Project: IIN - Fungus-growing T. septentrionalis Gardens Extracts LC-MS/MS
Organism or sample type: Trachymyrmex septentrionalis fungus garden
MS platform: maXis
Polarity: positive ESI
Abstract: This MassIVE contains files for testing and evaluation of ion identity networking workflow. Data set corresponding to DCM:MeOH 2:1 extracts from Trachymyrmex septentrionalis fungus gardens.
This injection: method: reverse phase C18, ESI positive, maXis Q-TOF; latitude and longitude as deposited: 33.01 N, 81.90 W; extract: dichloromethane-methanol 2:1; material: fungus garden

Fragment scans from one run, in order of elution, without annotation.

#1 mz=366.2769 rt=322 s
mass	INTENSITY
136.038	4
189.128	100
190.132	17
267.171	70
268.176	20

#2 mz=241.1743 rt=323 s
mass	INTENSITY
117.067	14
132.068	14
136.935	15
142.072	5
145.011	14
159.095	22
174.032	15
179.092	17
183.147	8
185.042	15
203.023	19
208.094	8
210.959	11
241.175	100

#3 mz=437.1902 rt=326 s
mass	INTENSITY
161.094	14
163.047	14
175.111	14
192.135	14
202.974	11
208.130	10
214.081	9
227.147	14
246.115	7
247.080	10
249.093	7
263.063	12
273.068	15
283.059	13
285.164	10
297.251	10
297.959	11
297.991	7
303.123	18
304.126	12
306.045	14
311.290	10
315.134	12
317.204	15
329.057	6
343.197	6
356.196	6
358.153	11
375.121	10
383.217	9
386.203	7
389.915	6
390.055	13
417.187	10
437.188	100

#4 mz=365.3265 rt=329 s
mass	INTENSITY
95.093	21
105.037	14
105.074	15
109.104	12
114.045	17
114.105	58
122.112	14
123.076	12
123.123	13
138.131	9
155.051	9
158.012	15
185.145	12
187.115	22
189.127	22
208.972	9
219.198	11
226.168	12
237.056	9
237.093	12
245.029	12
257.141	13
263.109	10
267.176	9
271.222	14
285.206	9
305.136	12
305.300	13
306.282	100
307.281	18
308.207	9
308.287	12
323.297	10
347.297	10
348.311	24
365.324	47

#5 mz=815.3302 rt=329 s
mass	INTENSITY
119.092	14
136.076	11
149.129	10
155.066	12
236.897	11
275.190	11
281.092	15
282.094	13
305.144	11
315.181	11
327.149	10
336.111	10
341.119	11
360.083	12
367.145	26
408.155	12
447.223	11
453.171	12
471.197	14
472.341	18
508.980	14
531.258	13
539.211	23
549.381	11
557.201	10
591.306	10
625.270	17
643.251	30
669.243	13
691.221	10
725.281	13
728.195	10
745.335	10
812.492	12
813.502	11
815.321	100

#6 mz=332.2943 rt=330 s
mass	INTENSITY
100.110	15
107.053	5
109.069	5
121.064	10
129.072	3
134.076	4
135.083	15
136.076	7
145.096	3
148.100	5
149.099	39
150.100	6
152.087	3
159.121	4
163.114	56
164.118	5
167.997	3
177.129	30
233.195	100
234.198	24
235.208	4
268.263	7
269.265	4

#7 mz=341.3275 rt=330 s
mass	INTENSITY
95.087	4
97.077	13
97.102	3
109.101	4
111.124	5
114.102	43
115.090	6
281.301	20
282.213	8
282.284	100
283.282	19
284.308	4
299.287	4
324.313	28
325.305	15

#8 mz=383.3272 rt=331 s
mass	INTENSITY
97.067	10
112.076	8
115.060	15
123.080	9
123.128	12
129.105	10
130.084	100
130.138	13
131.078	16
147.120	28
157.092	10
161.132	7
193.098	23
194.100	10
198.043	10
203.146	7
204.153	10
209.112	9
242.200	7
263.115	7
270.070	9
270.102	8
307.306	8
308.305	9
310.299	9
311.296	11
320.290	24
324.243	8
329.109	9
331.213	8
339.201	8
341.250	9
343.321	9
347.308	8
365.257	9
366.328	7

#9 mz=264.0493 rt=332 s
mass	INTENSITY
135.015	5
162.045	3
166.989	7
167.993	100
169.002	16
169.988	10
175.041	4

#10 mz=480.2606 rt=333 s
mass	INTENSITY
105.087	17
117.093	12
120.078	12
129.063	13
133.069	9
137.103	10
152.882	9
169.058	12
173.061	9
177.135	9
209.141	19
211.076	11
213.068	9
214.067	10
237.139	100
238.137	10
238.149	15
243.158	15
249.086	11
273.162	11
288.248	9
289.236	9
301.170	9
310.945	12
314.245	9
314.852	9
315.162	18
315.198	38
323.212	15
391.041	9
407.186	13
411.314	9
416.289	12
447.370	9
464.240	13
478.352	13

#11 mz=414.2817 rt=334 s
mass	INTENSITY
95.084	15
100.085	19
101.080	12
103.079	16
105.064	15
119.083	18
125.135	15
140.077	13
159.093	21
167.095	13
171.149	16
193.149	16
210.124	14
218.124	12
218.938	14
224.138	14
225.063	12
237.126	100
238.108	17
238.129	23
265.162	16
282.274	52
282.309	27
283.264	25
283.292	12
285.127	12
296.299	13
315.159	72
315.203	27
316.109	13
316.181	29
332.083	12
356.140	13
396.358	18
397.162	17
412.368	46

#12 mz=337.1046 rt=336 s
mass	INTENSITY
97.061	14
103.072	100
103.090	41
104.080	29
105.032	38
106.034	23
110.103	24
123.114	26
145.047	15
147.138	26
149.051	53
151.117	18
161.059	20
167.991	17
169.067	18
174.956	20
175.126	21
177.093	14
178.998	18
179.034	15
186.031	29
192.018	19
201.053	20
210.148	15
212.221	30
214.996	14
240.213	26
242.093	15
250.049	25
251.045	20
256.270	40
265.099	19
273.220	21
282.263	17
286.014	17
292.197	14

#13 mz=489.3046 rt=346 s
mass	INTENSITY
101.062	33
109.066	11
110.989	8
111.017	12
111.044	100
112.047	11
115.063	22
116.077	28
123.124	11
129.054	59
129.114	12
130.057	10
141.089	12
143.069	27
147.065	16
147.120	12
161.087	13
164.114	9
175.078	8
188.089	10
195.118	8
203.070	13
211.133	45
212.143	9
223.057	8
229.154	14
245.114	10
246.248	10
257.151	8
259.210	9
261.197	10
282.283	9
295.148	9
299.264	16
414.229	10
479.073	8

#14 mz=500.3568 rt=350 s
mass	INTENSITY
100.111	3
105.071	4
173.093	12
223.141	5
225.093	12
238.099	4
239.099	6
239.135	4
251.137	16
252.109	4
267.135	48
268.143	4
269.144	3
323.194	5
401.243	100
402.244	31
403.254	4

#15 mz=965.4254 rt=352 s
mass	INTENSITY
155.072	100
156.078	9
173.086	13
191.104	4
241.109	40
242.107	9
259.120	17
277.140	4
327.142	11
328.142	4
345.148	18
363.165	4
413.148	3
413.180	3
431.179	5
432.199	4

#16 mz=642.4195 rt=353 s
mass	INTENSITY
116.060	22
142.119	22
153.060	35
159.087	21
159.108	30
187.138	21
195.068	18
210.188	53
229.108	17
231.172	31
231.190	31
238.112	34
238.161	100
238.193	86
256.116	34
256.140	97
256.181	58
274.132	30
279.180	20
297.212	71
297.239	35
298.222	27
307.198	81
307.235	22
325.210	78
369.287	34
376.244	42
394.212	57
394.251	62
394.289	31
395.227	21
405.268	23
412.248	50
433.708	22
493.313	29
624.416	23

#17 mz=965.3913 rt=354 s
mass	INTENSITY
129.104	7
155.067	100
156.067	18
173.081	12
208.173	5
241.109	21
242.113	13
259.122	14
277.132	12
283.192	5
285.145	5
292.067	7
304.265	7
327.134	13
328.132	9
329.166	7
333.087	6
343.039	6
345.129	6
345.158	7
346.155	13
349.206	6
413.203	6
425.864	6
431.188	6
434.901	6
470.271	10
503.172	9
507.933	6
533.239	7
622.172	7
782.397	6
869.049	6
880.390	5
897.426	5
908.571	7

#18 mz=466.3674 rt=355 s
mass	INTENSITY
107.092	6
109.080	6
119.080	4
157.112	5
160.114	4
161.079	6
163.135	4
163.159	5
191.113	6
191.143	5
192.150	4
194.094	4
199.162	8
199.997	5
209.096	4
210.129	5
217.165	4
229.080	5
236.219	5
256.221	5
294.277	4
301.121	4
306.289	5
314.775	8
325.152	5
325.273	10
349.124	5
351.237	3
353.215	5
353.256	5
358.167	5
367.181	10
367.267	100
368.272	26
421.082	6
437.058	6

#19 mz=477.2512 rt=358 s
mass	INTENSITY
119.078	25
135.079	25
147.125	17
154.034	31
166.056	27
175.167	24
177.098	28
180.122	23
197.133	20
223.078	20
227.215	24
249.078	19
251.108	20
251.128	23
264.185	18
265.119	22
265.165	20
282.287	20
307.111	25
313.288	27
315.009	20
321.181	18
349.205	20
359.150	17
363.275	17
393.176	27
397.128	22
397.173	86
397.214	61
398.203	20
412.316	18
415.224	32
423.203	17
429.242	24
433.229	100
475.285	21

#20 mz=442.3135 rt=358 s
mass	INTENSITY
98.097	7
99.046	9
100.097	6
118.079	5
123.123	6
148.070	11
172.102	5
182.114	5
183.097	5
185.083	5
185.128	6
187.113	5
192.154	5
195.119	5
209.099	5
210.089	7
210.157	7
214.071	6
223.121	5
235.121	5
244.111	6
249.111	6
265.163	100
266.113	5
266.165	26
266.202	6
273.027	6
275.041	5
301.100	6
318.090	6
343.212	51
344.186	5
344.216	28
359.263	5
362.198	13
384.255	5

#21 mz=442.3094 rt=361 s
mass	INTENSITY
97.105	11
101.063	10
115.073	8
119.080	13
129.053	8
155.013	12
158.005	8
163.085	14
168.019	9
171.122	10
175.088	8
179.079	11
195.069	9
209.104	11
211.173	8
214.087	8
222.088	9
231.101	8
237.126	100
237.186	8
238.138	25
265.156	85
266.168	9
301.055	9
315.172	30
316.177	20
343.171	8
343.215	29
344.198	11
353.250	15
354.259	9
356.258	8
362.202	15
367.654	8
429.244	9
440.365	8

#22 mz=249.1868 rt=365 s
mass	INTENSITY
127.049	4
131.040	5
131.088	7
137.039	5
137.058	30
138.054	5
146.071	6
148.114	4
175.102	9
181.070	7
193.120	100
194.122	19
230.097	4

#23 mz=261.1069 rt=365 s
mass	INTENSITY
124.025	20
129.073	8
133.104	7
135.080	5
151.034	100
152.043	5
153.030	5
157.107	5
161.017	7
162.022	9
169.102	5
177.009	3
179.028	72
180.027	6
184.103	6
207.130	6
228.076	4
236.094	6

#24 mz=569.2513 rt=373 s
mass	INTENSITY
131.071	5
141.086	3
144.108	3
155.071	100
156.067	5
157.073	3
159.081	3
173.083	14
173.110	3
174.087	4
236.129	3
237.122	3
241.106	15
242.300	3
249.078	4
250.131	3
259.123	18
260.115	5
269.076	4
276.238	5
277.130	4
295.182	3
345.155	8
345.666	4
356.288	4
367.107	4
373.166	4
401.272	4
410.132	4
429.218	3
457.348	3
483.409	3
550.381	4
552.289	3
567.308	6

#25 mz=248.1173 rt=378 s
mass	INTENSITY
103.940	10
106.974	14
111.044	17
117.076	7
119.049	11
123.007	9
139.043	10
141.022	18
150.111	9
157.019	10
157.060	9
159.040	19
166.999	46
167.923	8
175.064	12
177.039	8
185.013	100
186.012	9
186.032	7
187.014	13
189.000	11
193.108	9
203.022	45
205.064	7
207.027	6
207.075	8
213.026	9
219.090	7
221.033	27
231.069	5
243.054	8
248.120	9

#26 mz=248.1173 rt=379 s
mass	INTENSITY
124.091	20
157.057	22
157.096	17
159.044	25
163.024	20
164.102	20
167.001	57
168.005	19
171.000	16
171.037	25
175.071	21
185.008	100
186.008	22
187.013	22
189.017	19
193.107	32
203.027	87
205.031	23
221.027	36
248.119	30

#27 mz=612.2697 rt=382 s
mass	INTENSITY
99.048	12
101.918	11
128.070	8
145.081	8
155.074	100
156.075	21
163.085	10
171.023	9
173.083	16
185.087	9
187.070	9
191.097	10
208.887	8
234.103	7
241.104	24
259.133	12
260.104	12
277.159	10
279.055	8
284.173	7
304.126	9
311.070	6
311.272	6
313.085	8
327.149	16
335.120	7
366.179	10
403.115	7
421.187	8
423.272	7
431.181	15
452.931	6
486.248	6
490.210	6
535.244	8
609.490	6

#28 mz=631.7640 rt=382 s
mass	INTENSITY
140.037	19
161.097	18
201.058	17
242.093	20
271.053	19
278.096	24
279.098	16
297.070	15
314.218	19
315.088	22
319.234	16
329.155	16
333.211	15
335.068	37
335.121	100
364.118	19
365.659	16
367.132	19
383.102	32
383.287	17
385.135	18
401.112	39
402.113	36
450.160	17
453.166	28
487.143	33
493.185	20
502.195	19
539.214	27
555.176	26
557.195	21
558.201	19
582.202	18
586.404	16
625.239	27
629.318	21

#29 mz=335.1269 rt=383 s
mass	INTENSITY
107.091	11
145.058	32
146.072	12
166.126	9
167.995	9
176.021	9
180.082	11
199.141	7
200.046	10
203.105	10
206.092	11
209.998	6
217.019	5
223.113	100
224.128	16
225.110	6
225.128	8
235.126	7
272.025	8
298.227	11
301.158	6
328.309	9
332.297	9
333.221	12

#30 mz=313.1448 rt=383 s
mass	INTENSITY
138.928	15
149.025	100
149.059	14
149.071	15
150.026	27
152.066	10
159.969	21
160.818	6
161.129	18
165.027	21
195.946	15
196.012	23
196.140	15
213.109	8
225.050	9
225.076	11
251.221	11
255.211	15
293.204	13
311.240	19

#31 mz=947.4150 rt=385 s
mass	INTENSITY
155.071	100
156.079	8
173.080	7
241.103	34
259.120	7
327.137	16
329.121	4
345.142	4
431.205	3
499.206	3

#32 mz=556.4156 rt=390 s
mass	INTENSITY
100.112	11
121.068	4
161.098	4
173.096	5
177.126	9
203.142	8
209.099	3
211.112	4
217.162	21
225.095	6
251.143	5
252.115	4
253.120	12
265.126	5
267.141	22
268.140	3
281.188	11
301.147	5
307.203	32
308.207	9
323.197	17
324.206	8
345.189	3
379.272	10
380.267	7
401.246	17
402.248	6
457.311	100
458.316	48
459.308	7

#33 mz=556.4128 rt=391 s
mass	INTENSITY
100.114	6
163.113	4
173.091	3
177.127	5
203.146	6
204.142	3
217.157	20
238.090	3
267.138	11
281.186	4
282.185	4
307.204	27
308.212	5
323.197	6
379.261	7
401.244	16
402.240	4
457.310	100
458.318	40
459.324	5

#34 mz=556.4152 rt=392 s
mass	INTENSITY
100.114	10
121.066	4
163.111	4
173.101	6
177.127	12
203.143	8
204.141	4
217.158	22
218.160	7
253.124	3
267.138	7
281.196	7
295.208	7
307.202	39
308.208	8
309.220	3
323.197	6
359.135	4
379.270	6
401.243	11
402.238	6
457.305	100
458.309	26
459.315	5
556.408	11

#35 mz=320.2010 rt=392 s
mass	INTENSITY
105.071	100
123.121	6
134.099	7
147.115	6
165.137	7
167.985	8
169.125	4
171.065	47
173.134	5
175.151	9
180.068	30
191.074	7
195.089	5
197.137	5
201.175	6
206.005	8
207.129	7
209.062	8
221.096	4
238.238	5
257.188	5
262.186	8
288.138	5
304.090	7
318.170	7
318.318	14

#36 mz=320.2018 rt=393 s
mass	INTENSITY
103.058	7
105.071	100
106.072	14
136.026	6
147.079	9
147.111	15
150.048	11
163.076	7
167.996	12
171.062	39
171.180	5
180.066	49
189.090	3
191.140	4
211.206	5
219.009	4
221.136	6
231.143	5
237.042	5
239.125	8
254.074	4
254.139	6
273.222	4
285.162	6
287.147	11
301.212	5
318.311	5

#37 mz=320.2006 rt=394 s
mass	INTENSITY
103.055	14
105.072	100
106.074	28
109.104	12
147.077	11
150.044	8
155.070	7
159.119	10
167.805	9
167.997	30
168.992	10
171.050	14
171.070	49
176.078	8
179.091	9
180.074	26
182.074	12
189.073	4
203.114	9
203.171	12
204.938	4
206.122	8
210.112	10
222.191	5
225.142	12
226.124	9
226.251	9
227.085	10
234.188	12
248.063	8
256.073	5
261.173	9
274.181	7

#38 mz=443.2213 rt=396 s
mass	INTENSITY
100.041	6
105.079	4
110.072	4
119.044	6
119.064	9
119.090	7
120.069	5
127.152	8
128.143	4
149.093	5
151.078	8
155.015	100
156.020	7
167.109	4
171.115	8
172.071	4
173.029	5
173.094	4
176.065	5
184.028	15
184.109	8
201.167	8
210.062	17
211.049	10
212.060	5
226.205	4
228.069	17
261.264	4
272.058	41
276.231	6
307.236	4
381.320	4
382.193	27
384.181	5
414.156	5
427.348	10

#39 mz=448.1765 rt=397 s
mass	INTENSITY
131.084	5
155.027	4
156.009	3
157.012	6
159.119	5
163.017	5
173.134	30
185.137	5
196.133	4
210.060	3
232.044	10
404.193	100
405.195	25
406.194	6

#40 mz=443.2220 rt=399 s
mass	INTENSITY
111.123	4
119.060	27
119.089	3
155.015	100
156.018	7
157.012	4
182.131	3
184.040	10
190.121	4
210.056	10
218.124	3
225.087	4
228.072	6
255.178	4
272.056	50
273.059	13
274.062	3
382.202	25
383.208	9
441.273	7
